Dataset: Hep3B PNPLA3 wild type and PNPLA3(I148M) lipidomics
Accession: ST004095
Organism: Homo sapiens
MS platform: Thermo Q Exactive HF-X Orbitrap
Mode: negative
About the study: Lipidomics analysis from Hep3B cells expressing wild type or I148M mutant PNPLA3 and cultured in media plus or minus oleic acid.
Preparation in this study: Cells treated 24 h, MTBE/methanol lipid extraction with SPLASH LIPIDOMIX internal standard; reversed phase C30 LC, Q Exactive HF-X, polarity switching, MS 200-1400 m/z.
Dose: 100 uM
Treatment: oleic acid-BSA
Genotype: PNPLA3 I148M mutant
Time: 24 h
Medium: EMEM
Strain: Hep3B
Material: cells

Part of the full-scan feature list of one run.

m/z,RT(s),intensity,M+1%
300.9197,1152,4.6e4,-
486.4227,1152,3.6e4,-
1490.9400,1152,3.6e4,-
1429.9920,1153,8.3e4,-
1499.9883,1153,5.6e4,-
227.0922,1154,5.4e4,-
542.4859,1154,4.6e4,-
1532.9302,1154,3.6e4,56
290.8655,1155,3.6e4,-
557.5026,1155,3.6e4,-
555.4983,1155,3.4e5,-
1541.9638,1155,1.3e5,90
725.4954,1155,1.2e5,96
213.9104,1155,5.0e4,-
1677.9384,1155,4.1e4,79
805.5793,1155,4.1e4,-
717.6117,1155,3.9e4,-
299.2591,1155,3.8e4,-
565.5564,1156,2.3e5,-
621.4752,1156,3.6e4,-
708.6882,1157,1.2e5,56
541.4833,1157,9.4e4,-
1609.9519,1157,5.9e4,127
221.1544,1157,5.3e4,-
1489.9371,1157,4.2e4,-
499.4354,1158,2.8e5,45
583.5300,1158,2.5e5,-
862.6855,1158,5.7e4,86
1294.1250,1158,5.6e4,107
455.4107,1158,5.5e4,-
226.9109,1158,4.2e4,-
283.1915,1158,3.6e4,-
1543.9697,1159,5.6e4,-
747.6161,1160,1.9e5,-
1007.8971,1162,3.6e4,-
1479.0134,1163,2.2e5,-
294.9508,1163,2.1e5,-
1413.9799,1163,1.3e5,83
566.5598,1163,1.0e5,30
1461.9758,1163,5.4e4,87
436.8768,1163,4.8e4,-
369.3373,1163,3.8e4,-
1439.9952,1164,2.2e5,106
248.8909,1164,1.0e5,-
727.5999,1164,5.8e4,-
280.8984,1164,4.9e4,-
488.8929,1164,4.5e4,-
231.9852,1164,4.0e4,-
472.9168,1164,3.9e4,-
407.1686,1165,1.0e5,-
248.9763,1165,6.6e4,-
248.9689,1165,5.8e4,-
822.7555,1165,4.6e4,82
1500.9940,1165,4.3e4,94
410.9513,1165,3.8e4,-
368.8895,1165,3.7e4,-
308.9160,1165,3.7e4,-
482.3357,1165,3.6e4,-
504.9363,1166,1.6e5,-
249.0316,1166,1.5e5,-
470.9718,1166,7.3e4,-
436.9492,1166,6.9e4,-
464.9547,1166,5.9e4,-
367.9607,1166,4.8e4,-
249.9560,1166,3.7e4,-
580.5757,1167,7.7e4,27
248.9885,1167,6.0e4,-
248.9361,1167,5.0e4,-
559.4398,1167,4.9e4,-
848.7710,1167,4.8e4,-
540.9043,1167,4.2e4,-
572.8532,1167,3.6e4,-
536.8837,1168,1.0e5,-
582.5309,1168,4.5e4,-
624.8677,1168,4.3e4,-
650.8681,1168,4.1e4,-
594.5913,1169,9.7e4,-
248.8850,1169,8.8e4,-
1466.0098,1169,6.9e4,83
510.8811,1169,5.8e4,-
1592.3759,1170,6.7e4,106
769.5699,1170,3.9e4,-
244.9005,1171,1.2e5,-
1013.8263,1171,5.4e4,-
975.9072,1171,3.9e4,-
995.8760,1172,1.7e5,74
1375.9631,1172,5.4e4,70
297.1621,1172,4.0e4,-
1401.9790,1173,3.3e5,89
1449.9774,1173,2.8e5,90
1518.9684,1173,8.7e4,-
713.9962,1173,7.8e4,-
839.6186,1173,3.8e4,-
840.6204,1173,3.7e4,-
1585.9500,1174,6.4e4,76
553.5023,1174,3.8e4,-
720.5902,1174,3.6e4,-
611.5615,1175,1.7e5,53
514.4543,1175,4.2e4,-
248.9842,1175,4.1e4,-
640.5950,1176,6.5e4,-
1519.9701,1176,4.9e4,-
777.6344,1176,3.7e4,-
556.5013,1177,1.6e5,-
713.4948,1177,8.3e4,50
1517.9629,1177,8.2e4,-
597.5454,1177,5.6e4,45
1432.0074,1177,5.1e4,-
529.4716,1177,4.0e4,-
727.0040,1178,1.2e5,46
1543.9792,1178,1.0e5,84
696.6578,1178,3.8e4,-
584.5329,1178,1.4e5,23
625.5765,1178,4.8e4,-
1679.9545,1178,3.8e4,116
664.6701,1178,3.6e4,-
1611.9654,1179,7.1e4,76
329.2331,1179,3.9e4,-
299.9189,1180,3.3e5,-
726.5023,1180,1.2e5,-
229.9055,1180,7.9e4,-
358.0483,1180,4.0e4,-
230.9860,1180,3.9e4,-
223.0281,1180,3.6e4,-
222.8779,1181,1.8e5,-
848.7719,1181,1.4e5,66
607.6037,1181,1.4e5,-
513.4514,1181,1.0e5,-
470.9720,1181,9.5e4,-
462.8794,1182,5.3e4,-
401.9254,1182,5.3e4,-
248.9883,1182,5.2e4,-
215.1285,1182,4.6e4,-
581.1381,1182,3.5e4,-
249.0354,1183,1.7e5,-
214.4844,1183,9.8e4,-
248.9795,1183,8.5e4,-
368.8894,1183,5.5e4,-
464.9549,1183,5.0e4,-
376.9036,1183,4.7e4,-
285.0315,1183,4.3e4,-
369.9649,1183,4.2e4,-
302.8274,1183,3.5e4,-
306.9189,1184,1.6e5,-
1481.0295,1184,1.3e5,64
468.8964,1184,8.1e4,-
436.8767,1184,4.1e4,-
1442.0090,1185,1.7e5,83
400.9091,1185,1.5e5,-
248.8840,1185,1.4e5,-
374.9065,1185,1.1e5,-
214.4878,1185,5.7e4,-
308.9159,1185,5.3e4,-
231.9852,1185,5.0e4,-
240.9284,1185,3.7e4,-
332.9218,1185,1.4e5,-
238.9316,1185,1.4e5,-
1415.9925,1185,5.4e4,135
232.9144,1185,4.3e4,-
387.1023,1185,4.2e4,-
402.9846,1186,1.4e5,-
334.9971,1186,1.4e5,-
949.7511,1186,8.2e4,69
430.9288,1186,6.3e4,-
396.9676,1186,5.7e4,-
295.9532,1186,3.7e4,-
269.2121,1186,3.6e4,-
396.8911,1186,3.6e4,-
439.8885,1186,3.5e4,-
294.9819,1186,3.5e4,-
248.9449,1187,3.0e5,-
249.0326,1187,2.2e5,-
248.9405,1187,1.0e5,-
248.9844,1187,8.0e4,-
288.9364,1187,5.5e4,-
761.6048,1187,4.5e4,-
440.8891,1187,4.4e4,-
520.9325,1187,4.2e4,-
372.9017,1187,4.2e4,-
482.8763,1187,3.6e4,-
249.9714,1187,3.5e4,-
348.9540,1188,1.2e5,-
1294.1258,1188,1.0e5,106
1444.0170,1188,7.2e4,-
298.9572,1188,5.7e4,-
248.9274,1188,5.4e4,-
248.7136,1188,5.2e4,-
394.8917,1188,4.4e4,-
539.5049,1188,4.1e4,-
420.9050,1188,4.1e4,-
460.1181,1188,3.8e4,-
446.9057,1189,2.1e5,-
579.5722,1189,1.8e5,-
536.8838,1189,1.4e5,-
514.8930,1189,1.3e5,-
248.9797,1189,1.1e5,-
248.9894,1189,9.5e4,-
248.9359,1189,9.2e4,-
1468.0235,1189,6.6e4,63
265.9506,1189,5.1e4,-
506.9817,1189,4.7e4,-
367.9605,1189,4.0e4,-
831.5951,1189,3.7e4,-
248.8917,1190,1.6e5,-
436.9491,1190,7.8e4,-
333.9380,1190,7.4e4,-
498.9166,1190,5.6e4,-
300.9019,1190,4.8e4,-
805.5796,1190,4.3e4,-
203.9405,1190,3.9e4,-
770.9613,1190,3.7e4,-
504.9363,1191,2.0e5,-
488.8927,1191,5.1e4,-
763.6052,1191,4.0e4,-
274.9766,1192,2.1e5,-
656.8852,1192,9.3e4,-
442.8940,1192,7.5e4,-
793.6293,1192,6.0e4,55
443.0620,1192,4.8e4,-
748.6188,1192,4.7e4,-
410.9512,1192,4.4e4,-
469.9130,1192,4.1e4,-
352.9875,1192,3.7e4,-
300.0962,1192,3.5e4,-
588.8975,1193,1.2e5,-
296.8927,1193,7.0e4,-
556.8806,1193,5.7e4,-
859.5875,1193,5.6e4,-
624.8682,1193,4.6e4,-
604.8718,1193,4.5e4,-
472.9167,1193,4.5e4,-
578.8690,1193,4.0e4,-
540.9049,1193,3.9e4,-
650.8676,1193,3.9e4,-
582.8804,1194,7.8e4,-
606.9474,1194,5.3e4,-
798.6059,1194,4.3e4,-
482.3358,1194,3.9e4,-
695.6548,1195,5.8e4,-
581.1376,1195,3.8e4,-
227.9815,1195,1.1e5,-
1545.9940,1195,7.5e4,-
312.1719,1195,5.3e4,-
280.9664,1195,4.6e4,-
1548.0042,1195,4.4e4,-
248.9749,1196,2.0e5,-
1403.9949,1196,9.5e4,-
224.8798,1196,7.5e4,-
966.7422,1196,7.1e4,-
288.1398,1196,5.0e4,-
286.0268,1197,2.4e5,-
207.0883,1197,6.0e4,-
248.9318,1197,5.7e4,-
313.2383,1197,5.3e4,-
965.7367,1197,5.3e4,-
210.9686,1197,5.1e4,-
328.9977,1197,5.0e4,-
623.5985,1197,3.8e4,-
267.0099,1198,2.0e5,-
220.8772,1198,1.2e5,-
218.8775,1198,8.4e4,-
330.9934,1198,5.8e4,-
371.0446,1198,5.0e4,-
251.0921,1198,4.6e4,-
265.9374,1198,4.2e4,-
215.0046,1198,3.8e4,-
949.7506,1199,1.7e5,83
727.5108,1199,1.0e5,96
1404.9974,1199,9.9e4,51
371.9009,1199,5.8e4,-
227.9666,1199,3.8e4,-
212.9987,1199,3.6e4,-
1478.0077,1200,2.5e5,83
304.9139,1200,8.1e4,-
569.5142,1200,7.9e4,49
236.1052,1200,7.0e4,-
457.3882,1200,6.7e4,-
248.9881,1200,5.9e4,-
248.7133,1200,5.4e4,-
229.9370,1200,4.2e4,-
330.0360,1200,3.8e4,-
1482.0381,1201,1.3e5,66
250.1086,1201,1.3e5,-
247.8196,1201,1.2e5,-
430.0689,1201,9.9e4,-
386.9395,1201,6.5e4,-
248.9278,1201,5.8e4,-
357.0111,1201,5.8e4,-
435.8940,1201,5.3e4,-
394.8919,1201,4.3e4,-
215.1284,1201,4.3e4,-
269.2122,1201,4.0e4,-
431.0295,1201,4.0e4,-
1546.9978,1202,7.4e4,-
471.4040,1202,6.3e4,-
369.9647,1202,4.4e4,-
290.8655,1202,4.1e4,-
464.9548,1202,4.1e4,-
367.9604,1202,4.0e4,-
667.6242,1203,8.4e4,51
710.6494,1203,8.2e4,-
436.9493,1203,6.8e4,-
410.9515,1203,5.9e4,-
401.9255,1203,5.2e4,-
705.7129,1203,4.2e4,-
757.6473,1203,3.8e4,-
593.5879,1204,1.9e5,-
813.5975,1204,1.5e5,51
639.5927,1204,1.2e5,-
442.8939,1204,7.1e4,-
582.8805,1204,6.6e4,-
273.9803,1204,5.5e4,-
1614.9831,1204,4.7e4,-
737.5808,1204,4.6e4,-
604.8720,1204,4.5e4,-
582.5311,1204,4.4e4,-
715.6137,1204,4.0e4,-
1449.9726,1204,3.6e4,-
504.9363,1204,2.0e5,-
536.8839,1204,1.3e5,-
588.8980,1204,1.1e5,-
514.8931,1204,1.0e5,-
538.9595,1204,9.6e4,-
656.8853,1204,8.9e4,-
793.6293,1204,6.1e4,-
859.5874,1204,5.4e4,-
488.8936,1204,5.4e4,-
556.8812,1204,4.9e4,-
510.8812,1204,4.3e4,-
606.9476,1204,4.0e4,-
723.6866,1204,3.9e4,-
673.4811,1204,3.8e4,-
352.9880,1204,3.6e4,-
203.9284,1204,3.6e4,-
385.9387,1205,2.0e5,-
485.4196,1205,1.0e5,-
608.6070,1205,6.9e4,-
297.0590,1205,5.0e4,-
696.6584,1205,4.8e4,-
240.9284,1205,4.7e4,-
719.5859,1205,3.7e4,-
257.1760,1205,3.7e4,-
297.2434,1205,3.6e4,-
265.9505,1206,5.2e4,-
373.0496,1206,4.4e4,-
302.8309,1206,3.5e4,-
239.0922,1207,7.9e4,-
439.8884,1207,3.6e4,-
221.8784,1208,9.0e4,-
359.0707,1208,7.8e4,-
243.1600,1208,6.5e4,-
941.7369,1208,6.1e4,-
356.1439,1208,5.5e4,-
645.1505,1208,4.4e4,-
371.0444,1208,3.9e4,-
1470.0396,1208,3.9e4,88
204.9699,1209,1.6e5,-
248.9843,1209,8.2e4,-
429.1505,1209,5.7e4,-
968.7555,1209,3.7e4,-
266.9324,1210,5.7e4,-
531.4086,1210,4.8e4,-
977.7816,1211,2.4e5,83
925.7505,1212,1.9e5,60
362.9411,1212,1.5e5,-
294.1792,1212,6.1e4,-
239.9026,1212,3.7e4,-
207.1022,1213,3.5e4,-
215.0045,1213,8.3e4,-
227.9665,1213,5.8e4,-
228.9633,1213,4.6e4,-
257.0517,1213,3.8e4,-
217.0001,1214,4.3e4,-
225.0073,1215,1.2e5,-
849.7185,1215,7.3e4,44
891.7209,1215,5.9e4,73
226.9657,1216,2.5e5,-
1003.7970,1216,2.0e5,51
285.9087,1216,5.3e4,-
404.9289,1217,1.0e5,-
977.7813,1218,2.1e5,74
917.7383,1218,4.8e4,-
229.1441,1219,4.1e4,-
1459.0440,1220,1.0e5,-
569.5142,1220,5.4e4,-
673.4798,1220,4.5e4,-
249.0359,1221,1.7e5,-
1484.0554,1221,6.8e4,92
214.4867,1221,5.4e4,-
265.9375,1221,4.6e4,-
610.5613,1221,4.2e4,-
528.4699,1222,1.3e5,-
296.8926,1222,5.1e4,-
695.6548,1222,4.9e4,-
356.1438,1222,4.8e4,-
597.5457,1222,4.7e4,-
250.1162,1222,4.3e4,-
504.9363,1223,1.6e5,-
611.5617,1223,1.4e5,47
556.5016,1223,1.2e5,-
